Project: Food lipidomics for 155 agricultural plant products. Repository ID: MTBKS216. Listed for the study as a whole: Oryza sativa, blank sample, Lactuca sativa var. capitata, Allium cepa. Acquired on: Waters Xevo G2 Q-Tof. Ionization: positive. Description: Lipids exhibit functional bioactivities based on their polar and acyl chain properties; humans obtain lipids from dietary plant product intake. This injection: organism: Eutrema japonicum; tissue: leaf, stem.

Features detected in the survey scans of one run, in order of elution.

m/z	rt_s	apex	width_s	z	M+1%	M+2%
427.375	417	4.3e2	2	-	-	-
699.492	417	3.7e2	2	-	-	-
167.038	417	3.1e2	5	-	-	-
872.589	417	1.1e3	3	-	-	-
573.489	417	5.6e2	2	-	-	-
715.427	417	4.0e2	3	-	-	-
644.588	417	8.4e2	4	-	-	-
595.474	417	7.6e2	5	-	-	-
757.556	417	5.7e2	4	-	-	-
338.339	417	4.7e2	4	-	-	-
673.595	417	4.6e2	2	-	-	-
597.479	417	3.9e2	3	-	-	-
716.439	417	3.6e2	1	-	-	-
1414.967	418	5.4e2	2	-	-	-
535.420	418	9.6e2	2	-	-	-
689.492	418	9.5e2	15	-	-	-
183.149	418	7.2e2	2	-	-	-
395.368	418	4.9e2	2	-	-	-
879.701	418	3.0e2	2	-	-	-
599.495	418	8.1e2	2	-	-	-
188.958	418	7.3e2	6	-	-	-
782.565	418	7.1e2	2	-	-	-
779.548	418	6.8e2	5	-	-	-
839.674	418	6.8e2	2	-	-	-
1414.985	418	5.3e2	1	-	-	-
1443.005	418	5.2e2	1	-	-	-
171.150	418	4.6e2	5	-	-	-
872.574	419	1.2e3	6	-	-	-
147.931	419	9.3e2	14	-	-	-
536.423	419	5.8e2	2	-	-	-
557.506	419	3.8e2	2	-	-	-
708.631	419	3.1e2	2	-	-	-
838.685	419	1.1e3	2	-	-	-
715.500	419	9.7e2	5	-	-	-
714.474	419	9.2e2	1	-	-	-
207.163	419	4.6e2	2	-	-	-
209.082	419	4.3e2	1	-	-	-
581.465	419	3.7e2	2	-	-	-
784.575	419	5.4e2	1	-	-	-
128.108	419	4.3e2	5	-	-	-
695.458	419	4.3e2	2	-	-	-
713.500	419	3.9e2	2	-	-	-
893.571	419	3.7e2	2	-	-	-
889.706	419	3.2e2	2	-	-	-
171.139	419	2.8e2	3	-	-	-
846.284	419	1.1e3	2	1	57	73
149.931	419	8.6e2	10	-	-	-
712.455	419	7.1e2	2	-	-	-
1468.006	419	5.0e2	5	-	-	-
839.705	419	4.8e2	2	1	67	-
427.377	419	4.6e2	5	-	-	-
881.656	419	3.3e2	2	-	-	-
715.420	419	2.9e2	2	-	-	-
840.692	419	2.9e2	2	-	-	-
917.733	420	9.4e2	2	-	-	-
697.486	420	5.8e2	5	-	-	-
780.544	420	5.1e2	2	-	-	-
690.495	420	4.9e2	2	-	-	-
279.156	420	4.5e2	5	-	-	-
892.525	420	3.8e2	2	-	-	-
395.360	420	3.0e2	3	-	-	-
756.551	420	1.1e3	11	-	-	-
717.517	420	4.8e2	1	-	-	-
888.703	420	3.9e2	5	-	-	-
849.289	420	4.3e2	3	-	-	-
697.464	420	4.0e2	2	-	-	-
890.714	420	3.3e2	3	-	-	-
912.768	420	3.1e2	2	-	-	-
188.957	420	8.1e2	1	-	-	-
813.572	420	6.4e2	2	1	74	-
848.313	420	4.5e2	2	-	-	-
880.733	420	4.1e2	4	-	-	-
920.751	420	4.1e2	1	-	-	-
1441.994	420	3.6e2	2	-	-	-
846.303	421	1.3e3	2	-	-	-
838.693	421	1.1e3	3	-	-	-
778.541	421	9.8e2	6	-	-	-
711.481	421	7.0e2	5	-	-	-
1441.962	421	6.2e2	3	-	-	-
713.494	421	4.7e2	2	-	-	-
151.126	421	3.5e2	3	-	-	-
800.741	421	5.7e2	2	-	-	-
169.133	421	9.5e2	8	-	-	-
536.432	421	8.3e2	9	-	-	-
149.934	421	5.7e2	3	-	-	-
207.160	421	4.8e2	5	-	-	-
580.471	421	4.3e2	8	-	-	-
129.103	421	3.9e2	1	-	-	-
392.294	421	3.8e2	2	-	-	-
279.165	421	3.7e2	3	-	-	-
716.432	421	3.5e2	3	-	-	-
695.448	421	2.9e2	2	-	-	-
1467.021	421	8.3e2	4	-	-	-
580.444	421	6.5e2	2	-	-	-
573.489	421	5.6e2	3	-	-	-
722.638	421	4.9e2	1	-	-	-
167.033	421	3.5e2	2	-	-	-
919.738	421	3.3e2	2	-	-	-
595.471	422	6.6e2	7	-	-	-
857.518	422	5.1e2	1	-	-	-
